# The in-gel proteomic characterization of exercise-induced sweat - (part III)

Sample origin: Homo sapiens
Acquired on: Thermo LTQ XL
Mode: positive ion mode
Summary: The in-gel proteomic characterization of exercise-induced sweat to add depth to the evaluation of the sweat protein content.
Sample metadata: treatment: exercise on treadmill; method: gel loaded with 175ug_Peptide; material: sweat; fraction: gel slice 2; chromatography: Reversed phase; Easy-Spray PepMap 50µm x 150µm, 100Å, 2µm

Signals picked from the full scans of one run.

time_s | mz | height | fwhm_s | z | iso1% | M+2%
2738 | 963.528 | 1.1e5 | 33 | - | - | -
2738 | 383.302 | 1.1e5 | 52 | - | - | -
2738 | 1671.990 | 1.1e5 | 33 | - | - | -
2738 | 1565.847 | 1.0e5 | 33 | 1 | 84 | -
2738 | 579.289 | 9.7e4 | 70 | - | - | -
2738 | 761.360 | 9.6e4 | 61 | - | - | -
2738 | 1127.080 | 8.8e4 | 61 | - | - | -
2738 | 752.504 | 8.8e4 | 43 | - | - | -
2738 | 1265.740 | 8.8e4 | 33 | 1 | 95 | -
2738 | 1389.722 | 8.5e4 | 79 | - | - | -
2738 | 413.167 | 8.2e4 | 43 | - | - | -
2738 | 899.573 | 8.1e4 | 43 | - | - | -
2738 | 543.242 | 7.7e4 | 106 | - | - | -
2738 | 722.457 | 7.6e4 | 79 | - | - | -
2738 | 385.256 | 7.6e4 | 61 | - | - | -
2738 | 745.328 | 7.5e4 | 33 | - | - | -
2738 | 1117.380 | 6.8e4 | 79 | - | - | -
2738 | 1182.609 | 6.8e4 | 133 | - | - | -
2738 | 1187.678 | 6.3e4 | 79 | - | - | -
2738 | 442.230 | 6.0e4 | 79 | - | - | -
2738 | 1053.355 | 6.0e4 | 61 | - | - | -
2738 | 801.463 | 5.7e4 | 115 | - | - | -
2738 | 1128.680 | 5.5e4 | 106 | - | - | -
2746 | 1113.385 | 5.1e6 | 33 | - | - | -
2746 | 878.438 | 4.8e6 | 70 | 1 | 40 | 10
2746 | 779.370 | 4.1e6 | 70 | 1 | 34 | 6
2746 | 1470.777 | 1.8e6 | 24 | 1 | 76 | 31
2746 | 551.258 | 1.5e6 | 70 | 1 | 27 | -
2746 | 991.523 | 1.5e6 | 43 | 1 | 41 | 13
2746 | 1201.693 | 1.3e6 | 33 | 1 | 62 | 20
2746 | 1045.566 | 1.2e6 | 33 | 1 | 55 | 16
2746 | 1110.839 | 1.2e6 | 33 | 1 | 15 | -
2746 | 1008.545 | 1.2e6 | 33 | 2 | 114 | -
2746 | 1111.091 | 1.1e6 | 43 | - | - | -
2746 | 1143.099 | 1.1e6 | 33 | 1 | 17 | -
2746 | 932.481 | 1.0e6 | 43 | 1 | 35 | 10
2746 | 664.342 | 1.0e6 | 43 | 1 | 21 | -
2746 | 437.215 | 8.1e5 | 43 | 1 | 17 | -
2746 | 735.891 | 7.8e5 | 33 | 2 | 68 | -
2746 | 1143.600 | 5.9e5 | 33 | - | - | -
2746 | 836.497 | 5.8e5 | 33 | - | - | -
2746 | 1109.981 | 5.8e5 | 33 | - | - | -
2746 | 1120.565 | 5.6e5 | 70 | 1 | 58 | 24
2746 | 409.220 | 5.2e5 | 70 | 1 | 24 | -
2746 | 1109.581 | 4.8e5 | 33 | - | - | -
2746 | 666.285 | 4.7e5 | 70 | 1 | 30 | -
2746 | 850.443 | 4.4e5 | 70 | 1 | 38 | -
2746 | 845.449 | 4.4e5 | 33 | 1 | 44 | -
2746 | 1110.182 | 4.4e5 | 33 | - | - | -
2746 | 1177.587 | 4.4e5 | 70 | 1 | 67 | 29
2746 | 951.533 | 4.3e5 | 33 | 2 | 64 | -
2746 | 1139.094 | 4.1e5 | 33 | - | - | -
2746 | 1109.781 | 4.1e5 | 43 | 1 | 43 | -
2746 | 1427.862 | 4.1e5 | 33 | 1 | 84 | 36
2746 | 1217.634 | 4.0e5 | 33 | 1 | 60 | -
2746 | 1065.088 | 3.7e5 | 33 | 2 | 108 | -
2746 | 894.512 | 3.5e5 | 43 | - | - | -
2746 | 1109.381 | 3.4e5 | 43 | - | - | -
2746 | 1558.902 | 3.3e5 | 33 | - | - | -
2746 | 989.522 | 3.3e5 | 33 | 1 | 48 | -
2746 | 390.189 | 3.3e5 | 33 | 2 | 32 | -
2746 | 590.326 | 3.1e5 | 61 | 1 | 26 | -
2746 | 523.263 | 2.9e5 | 43 | - | - | -
2746 | 1035.812 | 2.9e5 | 33 | - | - | -
2746 | 1110.901 | 2.8e5 | 33 | - | - | -
2746 | 1015.471 | 2.6e5 | 33 | 1 | 51 | -
2746 | 886.429 | 2.5e5 | 33 | 1 | 37 | -
2746 | 1373.723 | 2.5e5 | 33 | 1 | 70 | 27
2746 | 369.178 | 2.5e5 | 33 | - | - | -
2746 | 888.474 | 2.5e5 | 33 | 1 | 42 | -
2746 | 1138.343 | 2.4e5 | 33 | 2 | 164 | -
2746 | 647.330 | 2.2e5 | 33 | 1 | 17 | -
2746 | 673.316 | 2.2e5 | 33 | - | - | -
2746 | 639.420 | 2.2e5 | 43 | 1 | 44 | -
2746 | 526.335 | 2.1e5 | 79 | - | - | -
2746 | 1541.814 | 2.1e5 | 43 | 1 | 79 | -
2746 | 661.364 | 2.1e5 | 70 | - | - | -
2746 | 1258.166 | 2.0e5 | 52 | - | - | -
2746 | 430.157 | 1.9e5 | 70 | - | - | -
2746 | 762.343 | 1.9e5 | 52 | - | - | -
2746 | 574.248 | 1.8e5 | 33 | - | - | -
2746 | 1106.980 | 1.7e5 | 33 | 1 | 27 | 68
2746 | 1202.147 | 1.7e5 | 61 | - | - | -
2746 | 534.246 | 1.7e5 | 33 | - | - | -
2746 | 1102.606 | 1.7e5 | 33 | 1 | 48 | -
2746 | 787.359 | 1.7e5 | 43 | - | - | -
2746 | 601.349 | 1.7e5 | 33 | - | - | -
2746 | 438.174 | 1.6e5 | 33 | - | - | -
2746 | 496.264 | 1.6e5 | 33 | 2 | 53 | -
2746 | 429.173 | 1.5e5 | 61 | - | - | -
2746 | 959.170 | 1.5e5 | 52 | - | - | -
2746 | 771.410 | 1.5e5 | 70 | - | - | -
2746 | 412.147 | 1.5e5 | 33 | - | - | -
2746 | 765.354 | 1.4e5 | 70 | 1 | 41 | -
2746 | 506.236 | 1.4e5 | 70 | - | - | -
2746 | 1137.680 | 1.3e5 | 70 | 1 | 73 | -
2746 | 376.195 | 1.3e5 | 70 | - | - | -
2746 | 1110.230 | 1.2e5 | 52 | 1 | 110 | -
2746 | 514.343 | 1.1e5 | 33 | - | - | -
2746 | 1000.621 | 1.1e5 | 79 | 1 | 66 | -
